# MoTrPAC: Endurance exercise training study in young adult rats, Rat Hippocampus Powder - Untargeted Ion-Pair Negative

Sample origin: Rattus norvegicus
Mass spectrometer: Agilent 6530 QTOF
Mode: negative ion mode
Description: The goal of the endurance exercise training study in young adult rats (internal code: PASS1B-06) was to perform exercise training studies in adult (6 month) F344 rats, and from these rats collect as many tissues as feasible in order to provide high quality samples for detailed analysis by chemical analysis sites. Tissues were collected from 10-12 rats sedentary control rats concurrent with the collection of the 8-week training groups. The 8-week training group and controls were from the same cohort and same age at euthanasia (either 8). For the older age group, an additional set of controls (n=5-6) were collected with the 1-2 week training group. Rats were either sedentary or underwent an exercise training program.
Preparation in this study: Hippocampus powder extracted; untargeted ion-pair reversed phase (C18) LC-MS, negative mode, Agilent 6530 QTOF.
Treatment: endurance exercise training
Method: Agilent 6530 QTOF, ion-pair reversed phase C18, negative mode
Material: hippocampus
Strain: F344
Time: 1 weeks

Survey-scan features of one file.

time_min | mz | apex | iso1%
14.24 | 327.189 | 1.6e3 | -
14.24 | 717.396 | 1.5e3 | -
14.24 | 1150.041 | 1.5e3 | -
14.24 | 544.265 | 1.4e3 | -
14.24 | 1050.050 | 1.3e3 | -
14.24 | 1003.017 | 1.3e3 | -
14.24 | 1023.006 | 1.1e3 | -
14.24 | 481.292 | 1.1e3 | -
14.24 | 955.014 | 1.1e3 | -
14.26 | 1040.016 | 3.8e3 | -
14.26 | 1139.020 | 2.1e3 | -
14.26 | 1197.032 | 2.1e3 | -
14.26 | 1115.012 | 2.1e3 | -
14.26 | 1117.020 | 2.0e3 | -
14.26 | 1109.031 | 2.0e3 | 87
14.26 | 1129.027 | 1.9e3 | 104
14.26 | 1159.028 | 1.9e3 | -
14.26 | 1185.025 | 1.8e3 | -
14.26 | 1142.030 | 1.7e3 | -
14.26 | 1045.008 | 1.7e3 | -
14.26 | 1063.032 | 1.6e3 | 97
14.26 | 1052.038 | 1.6e3 | -
14.26 | 1023.021 | 1.6e3 | 103
14.26 | 994.022 | 1.5e3 | -
14.26 | 486.867 | 1.4e3 | -
14.26 | 998.024 | 1.4e3 | -
14.26 | 546.248 | 1.3e3 | -
14.26 | 512.293 | 1.3e3 | -
14.26 | 947.013 | 1.1e3 | 78
14.27 | 1155.021 | 2.5e3 | -
14.27 | 1182.036 | 2.4e3 | -
14.27 | 1177.033 | 2.3e3 | -
14.27 | 1196.046 | 2.2e3 | -
14.27 | 1151.032 | 2.1e3 | -
14.27 | 640.391 | 2.0e3 | -
14.27 | 1171.021 | 2.0e3 | -
14.27 | 1107.019 | 2.0e3 | -
14.27 | 1144.041 | 1.9e3 | -
14.27 | 1099.028 | 1.9e3 | 81
14.27 | 1194.043 | 1.8e3 | -
14.27 | 1097.020 | 1.8e3 | -
14.27 | 1091.017 | 1.7e3 | -
14.27 | 1035.028 | 1.7e3 | 99
14.27 | 1010.027 | 1.7e3 | -
14.27 | 586.315 | 1.7e3 | -
14.27 | 1038.028 | 1.7e3 | 89
14.27 | 1104.044 | 1.7e3 | -
14.27 | 1070.028 | 1.6e3 | -
14.27 | 1124.027 | 1.6e3 | -
14.27 | 1081.013 | 1.6e3 | -
14.27 | 1156.050 | 1.5e3 | -
14.27 | 1009.011 | 1.5e3 | -
14.27 | 485.271 | 1.4e3 | -
14.27 | 1002.035 | 1.4e3 | -
14.27 | 995.008 | 1.4e3 | -
14.27 | 1018.044 | 1.3e3 | -
14.27 | 960.033 | 1.2e3 | -
14.27 | 1021.013 | 1.2e3 | -
14.27 | 632.267 | 1.1e3 | -
14.27 | 894.012 | 1.0e3 | -
14.29 | 983.983 | 3.8e3 | -
14.29 | 434.278 | 2.6e3 | -
14.29 | 1114.041 | 2.1e3 | -
14.29 | 540.364 | 1.9e3 | -
14.29 | 598.332 | 1.9e3 | -
14.29 | 1179.034 | 1.9e3 | -
14.29 | 1112.036 | 1.9e3 | -
14.29 | 1122.038 | 1.9e3 | -
14.29 | 1164.046 | 1.9e3 | -
14.29 | 1113.021 | 1.8e3 | -
14.29 | 1047.013 | 1.8e3 | 99
14.29 | 1149.023 | 1.8e3 | -
14.29 | 1138.043 | 1.8e3 | -
14.29 | 1029.021 | 1.7e3 | -
14.29 | 1104.027 | 1.7e3 | 100
14.29 | 1046.033 | 1.7e3 | -
14.29 | 1076.034 | 1.7e3 | -
14.29 | 1068.027 | 1.6e3 | -
14.29 | 1146.035 | 1.6e3 | 114
14.29 | 1108.041 | 1.6e3 | -
14.29 | 1012.031 | 1.5e3 | -
14.29 | 1006.038 | 1.5e3 | -
14.29 | 556.270 | 1.4e3 | -
14.29 | 992.033 | 1.4e3 | -
14.29 | 1007.016 | 1.3e3 | -
14.29 | 976.023 | 1.3e3 | -
14.29 | 545.270 | 1.3e3 | -
14.29 | 944.023 | 1.3e3 | -
14.29 | 979.018 | 1.3e3 | -
14.29 | 1017.028 | 1.2e3 | -
14.29 | 1009.030 | 1.2e3 | -
14.29 | 390.304 | 1.1e3 | -
14.31 | 982.012 | 2.4e3 | -
14.31 | 1125.029 | 2.2e3 | -
14.31 | 1026.014 | 2.0e3 | 74
14.31 | 1118.029 | 2.0e3 | -
14.31 | 1127.016 | 2.0e3 | -
14.31 | 1176.037 | 1.8e3 | -
14.31 | 1190.044 | 1.8e3 | -
14.31 | 496.301 | 1.7e3 | -
14.31 | 1094.035 | 1.7e3 | -
14.31 | 1165.026 | 1.6e3 | -
14.31 | 1059.026 | 1.6e3 | 94
14.31 | 1160.038 | 1.6e3 | 109
14.31 | 1019.016 | 1.5e3 | -
14.31 | 1085.027 | 1.5e3 | -
14.31 | 1004.031 | 1.5e3 | -
14.31 | 963.020 | 1.4e3 | 74
14.31 | 988.023 | 1.4e3 | 84
14.31 | 1014.033 | 1.4e3 | -
14.31 | 938.027 | 1.3e3 | -
14.31 | 1005.009 | 1.3e3 | -
14.31 | 974.031 | 1.3e3 | -
14.31 | 986.037 | 1.2e3 | -
14.31 | 469.018 | 1.2e3 | -
14.31 | 942.021 | 1.2e3 | -
14.31 | 493.327 | 1.1e3 | -
14.31 | 415.347 | 1.1e3 | -
14.32 | 690.021 | 4.5e3 | -
14.32 | 1065.023 | 2.0e3 | 97
14.32 | 393.217 | 1.7e3 | -
14.32 | 1159.014 | 1.6e3 | -
14.32 | 1002.021 | 1.6e3 | -
14.32 | 1039.011 | 1.4e3 | -
14.32 | 996.020 | 1.2e3 | 87
14.32 | 1001.010 | 1.2e3 | -
14.32 | 928.016 | 1.0e3 | -
14.34 | 893.180 | 4.3e3 | -
14.34 | 1181.310 | 1.7e3 | -
14.34 | 519.303 | 1.6e3 | -
14.36 | 517.099 | 3.6e3 | -
14.36 | 555.395 | 1.9e3 | 54
14.36 | 1089.616 | 1.8e3 | -
14.36 | 1148.043 | 1.7e3 | -
14.36 | 749.414 | 1.4e3 | -
14.36 | 675.153 | 1.3e3 | -
14.36 | 269.145 | 1.1e3 | -
14.37 | 773.573 | 4.8e3 | -
14.37 | 722.459 | 4.2e3 | 38
14.37 | 775.459 | 3.7e3 | 55
14.37 | 758.554 | 3.6e3 | 45
14.37 | 596.127 | 3.2e3 | -
14.37 | 708.446 | 3.0e3 | -
14.37 | 1004.643 | 2.5e3 | 58
14.37 | 720.257 | 2.5e3 | 47
14.37 | 917.677 | 2.5e3 | -
14.37 | 580.345 | 2.2e3 | -
14.37 | 79.957 | 2.2e3 | -
14.37 | 567.306 | 2.1e3 | 50
14.37 | 948.580 | 1.9e3 | -
14.37 | 697.443 | 1.8e3 | -
14.37 | 1119.035 | 1.8e3 | -
14.37 | 930.680 | 1.2e3 | -
14.39 | 953.552 | 3.4e3 | 50
14.39 | 747.430 | 1.5e3 | -
14.39 | 1097.341 | 1.5e3 | -
14.39 | 607.258 | 1.4e3 | -
14.39 | 678.128 | 1.4e3 | -
14.39 | 802.258 | 1.3e3 | -
14.39 | 1101.022 | 1.2e3 | -
14.39 | 527.332 | 1.2e3 | -
14.39 | 810.206 | 1.1e3 | -
14.39 | 727.579 | 1.1e3 | -
14.41 | 598.301 | 3.6e3 | 60
14.41 | 702.429 | 1.9e3 | -
14.41 | 750.402 | 1.9e3 | -
14.41 | 1011.735 | 1.8e3 | 76
14.41 | 958.391 | 1.3e3 | -
14.41 | 962.016 | 1.2e3 | -
14.41 | 782.520 | 1.2e3 | -
14.42 | 1120.035 | 1.6e3 | -
14.42 | 1103.012 | 1.6e3 | -
14.42 | 1155.023 | 1.3e3 | -
14.42 | 932.023 | 1.1e3 | -
14.44 | 382.125 | 4.7e3 | 32
14.44 | 628.344 | 3.6e3 | 32
14.44 | 670.261 | 2.8e3 | -
14.44 | 1168.041 | 1.8e3 | -
14.44 | 467.100 | 1.8e3 | -
14.44 | 1041.031 | 1.7e3 | -
14.44 | 1174.037 | 1.6e3 | -
14.44 | 1026.028 | 1.6e3 | -
14.44 | 1179.027 | 1.6e3 | -
14.44 | 1187.031 | 1.5e3 | 104
14.44 | 1014.023 | 1.4e3 | -
14.44 | 1018.023 | 1.4e3 | -
14.44 | 499.278 | 1.4e3 | -
14.44 | 774.999 | 1.4e3 | -
14.44 | 1087.024 | 1.2e3 | -
14.44 | 942.010 | 1.2e3 | -
14.44 | 493.290 | 1.1e3 | -
14.46 | 503.372 | 3.1e3 | -
14.46 | 379.148 | 2.1e3 | -
14.46 | 1158.037 | 2.1e3 | -
14.46 | 1104.021 | 1.9e3 | -
14.46 | 1092.030 | 1.8e3 | -
14.46 | 716.390 | 1.7e3 | 55
14.46 | 997.006 | 1.6e3 | -
14.46 | 1190.035 | 1.6e3 | -
14.46 | 1181.024 | 1.5e3 | -
14.46 | 498.289 | 1.5e3 | -
14.46 | 1196.030 | 1.5e3 | -
14.46 | 537.315 | 1.4e3 | -
14.46 | 1051.009 | 1.3e3 | -
14.46 | 1089.005 | 1.3e3 | -
14.46 | 1129.020 | 1.2e3 | -
14.46 | 412.309 | 1.2e3 | -
14.46 | 581.341 | 1.1e3 | -
14.47 | 584.318 | 3.7e3 | -
14.47 | 540.292 | 2.8e3 | 44
14.47 | 672.367 | 2.7e3 | -
14.47 | 468.278 | 2.3e3 | -
14.47 | 475.310 | 1.9e3 | -
14.47 | 1192.034 | 1.8e3 | -
14.47 | 1180.045 | 1.8e3 | -
14.47 | 1198.046 | 1.8e3 | -
14.47 | 1136.041 | 1.7e3 | -
14.47 | 1026.012 | 1.6e3 | 74
14.47 | 1100.024 | 1.6e3 | -
14.47 | 1050.031 | 1.5e3 | -
14.47 | 1126.035 | 1.5e3 | -
14.47 | 1138.025 | 1.5e3 | -
14.47 | 1102.039 | 1.5e3 | -
14.47 | 1002.022 | 1.5e3 | -
14.47 | 1006.022 | 1.4e3 | -
14.47 | 938.005 | 1.2e3 | -
14.47 | 648.319 | 1.2e3 | -
14.47 | 960.022 | 1.2e3 | -
14.47 | 952.021 | 1.1e3 | -
14.47 | 956.999 | 1.1e3 | -
14.47 | 1009.023 | 1.1e3 | -
14.49 | 1088.025 | 2.5e3 | -
14.49 | 1116.037 | 2.1e3 | -
14.49 | 1130.022 | 2.1e3 | -
14.49 | 1178.020 | 1.9e3 | -
14.49 | 1078.025 | 1.8e3 | -
14.49 | 493.327 | 1.6e3 | -
14.49 | 1066.015 | 1.6e3 | 84
14.49 | 407.258 | 1.6e3 | -
14.49 | 1157.032 | 1.6e3 | -
14.49 | 1022.019 | 1.5e3 | -
14.49 | 1044.027 | 1.5e3 | -
14.49 | 469.278 | 1.4e3 | -
14.49 | 1175.024 | 1.4e3 | -
14.49 | 1036.021 | 1.4e3 | -
14.49 | 978.021 | 1.3e3 | -
14.49 | 1115.003 | 1.2e3 | -
14.49 | 1141.012 | 1.2e3 | -
14.49 | 930.012 | 1.1e3 | 63
14.49 | 1035.015 | 1.1e3 | -
14.51 | 494.321 | 2.4e3 | -
14.51 | 472.329 | 2.1e3 | -
14.51 | 1062.013 | 1.9e3 | -
14.51 | 1154.033 | 1.9e3 | -
14.51 | 1148.038 | 1.7e3 | -
14.51 | 1134.028 | 1.7e3 | -
14.51 | 990.022 | 1.6e3 | 84
14.51 | 512.296 | 1.6e3 | -
14.51 | 872.006 | 1.2e3 | -
14.51 | 951.000 | 1.2e3 | -
14.51 | 916.008 | 1.2e3 | -
14.51 | 1034.998 | 1.1e3 | -
14.52 | 1155.678 | 4.0e3 | -
14.52 | 205.156 | 2.3e3 | -
14.52 | 1184.031 | 1.9e3 | -
14.52 | 1122.028 | 1.9e3 | -
14.52 | 1032.018 | 1.8e3 | 63
14.52 | 1186.024 | 1.8e3 | -
14.52 | 1042.018 | 1.8e3 | -
14.52 | 1170.041 | 1.8e3 | -
14.52 | 1114.037 | 1.6e3 | -
14.52 | 1072.028 | 1.6e3 | -
14.52 | 1197.025 | 1.5e3 | -
14.52 | 1116.018 | 1.5e3 | -
14.52 | 1070.017 | 1.4e3 | -
14.52 | 545.272 | 1.4e3 | -
14.52 | 1021.018 | 1.1e3 | -
14.52 | 1000.018 | 1.1e3 | -
14.52 | 112.985 | 1.1e3 | -
14.54 | 1150.034 | 1.7e3 | 72
14.54 | 1084.022 | 1.7e3 | -
14.54 | 1178.046 | 1.5e3 | -
14.54 | 1070.031 | 1.5e3 | -
14.54 | 709.266 | 1.5e3 | -
14.54 | 1164.033 | 1.5e3 | -
14.54 | 388.240 | 1.5e3 | -
14.54 | 685.270 | 1.4e3 | -
14.54 | 1115.026 | 1.4e3 | -
14.54 | 542.307 | 1.3e3 | 56
14.54 | 465.300 | 1.3e3 | -
14.54 | 1004.030 | 1.2e3 | 80
14.54 | 1008.028 | 1.1e3 | -
14.54 | 973.025 | 1.0e3 | 93
14.55 | 977.580 | 2.7e3 | 45
14.55 | 810.588 | 2.3e3 | -
14.55 | 1156.030 | 2.0e3 | -
14.55 | 1028.020 | 1.8e3 | -
14.55 | 886.028 | 1.5e3 | -
14.55 | 1124.029 | 1.4e3 | -
14.55 | 950.003 | 1.2e3 | -
14.55 | 920.010 | 1.0e3 | -
14.55 | 663.305 | 1.0e3 | -
14.57 | 1111.661 | 2.8e3 | -
14.57 | 599.337 | 1.8e3 | -
14.57 | 1158.044 | 1.7e3 | -
14.57 | 573.369 | 1.5e3 | -
14.57 | 1090.032 | 1.5e3 | -
14.57 | 1196.039 | 1.5e3 | -
14.57 | 477.304 | 1.4e3 | -
14.57 | 727.581 | 1.4e3 | 56
14.57 | 970.017 | 1.3e3 | -
14.57 | 1163.039 | 1.3e3 | -
14.57 | 1057.026 | 1.2e3 | -
14.57 | 485.272 | 1.2e3 | -
14.57 | 994.008 | 1.1e3 | -
14.59 | 481.296 | 5.1e3 | 44
14.59 | 980.553 | 4.3e3 | 50
14.59 | 1021.608 | 4.1e3 | 57
14.59 | 309.172 | 2.6e3 | -
14.59 | 489.362 | 2.5e3 | -
14.59 | 586.320 | 2.1e3 | 41
14.59 | 933.551 | 1.8e3 | 59
14.59 | 1108.029 | 1.7e3 | -
14.59 | 1142.036 | 1.7e3 | -
14.59 | 1016.021 | 1.5e3 | -
14.59 | 996.016 | 1.5e3 | -
14.59 | 1073.023 | 1.4e3 | -
14.59 | 556.287 | 1.4e3 | -
14.59 | 565.350 | 1.3e3 | -
14.59 | 1072.037 | 1.3e3 | -
14.59 | 1048.028 | 1.3e3 | -
14.59 | 1086.038 | 1.2e3 | -
14.59 | 1104.043 | 1.2e3 | -
14.60 | 279.162 | 3.6e3 | -
14.60 | 573.308 | 3.5e3 | -
14.60 | 936.532 | 2.8e3 | 56
14.60 | 227.201 | 2.6e3 | -
14.60 | 1128.032 | 2.0e3 | -
14.60 | 1096.028 | 1.7e3 | -
14.60 | 672.380 | 1.7e3 | -
14.60 | 481.253 | 1.5e3 | -
14.60 | 1102.024 | 1.4e3 | -
14.60 | 1046.027 | 1.4e3 | -
14.60 | 141.015 | 1.2e3 | -
14.62 | 1062.024 | 3.3e3 | 39
14.62 | 966.004 | 3.0e3 | -
14.62 | 484.276 | 2.5e3 | -
14.62 | 892.509 | 1.9e3 | 45
14.62 | 1050.021 | 1.4e3 | -
14.62 | 804.459 | 1.4e3 | -
14.62 | 314.169 | 1.3e3 | -
14.62 | 687.388 | 1.3e3 | -
14.62 | 1038.604 | 1.1e3 | 72
14.62 | 1079.653 | 1.1e3 | -
14.62 | 491.315 | 1.1e3 | -
14.64 | 745.470 | 2.1e3 | -
14.64 | 505.346 | 2.0e3 | -
14.64 | 143.992 | 1.7e3 | -
14.64 | 132.923 | 1.7e3 | -
14.64 | 518.268 | 1.6e3 | -
14.64 | 554.454 | 1.5e3 | -
14.64 | 498.297 | 1.5e3 | -
14.64 | 1082.632 | 1.5e3 | 55
14.64 | 1100.039 | 1.2e3 | -
14.64 | 1170.684 | 1.2e3 | -
14.64 | 881.547 | 1.1e3 | -
14.64 | 1132.032 | 1.1e3 | -
14.64 | 1157.048 | 1.0e3 | -
14.64 | 910.016 | 1.0e3 | -
14.65 | 389.309 | 4.7e3 | -
14.65 | 646.328 | 3.2e3 | 52
14.65 | 353.201 | 3.0e3 | -
14.65 | 586.326 | 2.2e3 | 57
14.65 | 705.442 | 2.1e3 | 35
14.65 | 390.305 | 1.9e3 | -
14.65 | 793.492 | 1.8e3 | -
14.65 | 1126.655 | 1.5e3 | -
14.65 | 749.467 | 1.5e3 | -
14.65 | 506.204 | 1.4e3 | -
14.65 | 571.854 | 1.2e3 | -
14.65 | 992.012 | 1.1e3 | -
14.65 | 994.578 | 1.0e3 | -
14.65 | 1138.040 | 1.0e3 | -
14.67 | 572.311 | 4.5e3 | -
14.67 | 645.326 | 4.3e3 | -
14.67 | 734.413 | 4.0e3 | 58
14.67 | 815.280 | 3.5e3 | 28
14.67 | 906.011 | 3.4e3 | 27
14.67 | 730.304 | 2.6e3 | 53
14.67 | 475.175 | 2.2e3 | -
14.67 | 990.994 | 2.0e3 | -
14.67 | 900.258 | 2.0e3 | 65
14.67 | 824.555 | 2.0e3 | -
14.67 | 985.237 | 1.9e3 | -
14.67 | 448.153 | 1.8e3 | -
14.67 | 563.127 | 1.6e3 | -
14.67 | 374.163 | 1.6e3 | -
14.67 | 880.441 | 1.6e3 | -
14.67 | 1070.215 | 1.3e3 | -
14.67 | 767.446 | 1.3e3 | -
